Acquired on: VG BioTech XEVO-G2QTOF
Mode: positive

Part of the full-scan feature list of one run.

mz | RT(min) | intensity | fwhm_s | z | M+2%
634.304 | 6.16 | 6.8e2 | 2 | - | -
625.256 | 6.17 | 1.3e3 | 2 | 1 | -
400.355 | 6.17 | 9.2e2 | 1 | 1 | -
609.167 | 6.17 | 5.2e2 | 1 | 1 | -
497.228 | 6.17 | 4.3e2 | 1 | - | -
158.003 | 6.17 | 5.6e2 | 2 | - | -
467.239 | 6.19 | 4.4e2 | 1 | - | -
689.262 | 6.19 | 5.2e2 | 1 | - | -
226.180 | 6.20 | 7.4e2 | 1 | - | -
467.250 | 6.20 | 5.5e2 | 1 | - | -
639.188 | 6.21 | 5.6e2 | 2 | - | -
688.257 | 6.21 | 1.3e3 | 1 | - | -
481.190 | 6.21 | 4.7e2 | 1 | - | -
511.195 | 6.22 | 1.0e3 | 5 | 1 | -
690.222 | 6.22 | 6.7e2 | 2 | - | -
650.308 | 6.22 | 4.3e2 | 1 | - | -
634.308 | 6.22 | 5.0e2 | 3 | - | -
158.961 | 6.23 | 7.7e2 | 8 | - | -
650.298 | 6.23 | 6.6e2 | 1 | - | -
158.002 | 6.23 | 5.5e2 | 2 | - | -
690.232 | 6.23 | 5.0e2 | 1 | - | -
511.201 | 6.23 | 8.8e2 | 2 | - | -
639.175 | 6.23 | 8.9e2 | 3 | 1 | -
677.229 | 6.26 | 1.4e3 | 3 | - | -
1348.465 | 6.26 | 9.1e2 | 2 | - | -
1349.444 | 6.26 | 8.2e2 | 2 | - | -
712.181 | 6.27 | 8.6e2 | 4 | - | -
1348.487 | 6.27 | 4.7e2 | 1 | - | -
511.189 | 6.27 | 5.4e2 | 1 | - | -
677.210 | 6.27 | 4.7e2 | 1 | - | -
691.233 | 6.28 | 5.3e2 | 1 | 1 | -
712.196 | 6.28 | 5.9e2 | 3 | - | -
112.018 | 6.29 | 6.0e2 | 7 | - | -
158.004 | 6.29 | 4.8e2 | 1 | - | -
158.000 | 6.30 | 5.1e2 | 4 | - | -
623.209 | 6.31 | 5.3e2 | 1 | - | -
708.370 | 6.31 | 7.5e2 | 2 | - | -
423.288 | 6.31 | 4.3e2 | 1 | - | -
510.176 | 6.32 | 1.0e3 | 1 | - | -
295.228 | 6.34 | 4.8e2 | 0 | - | -
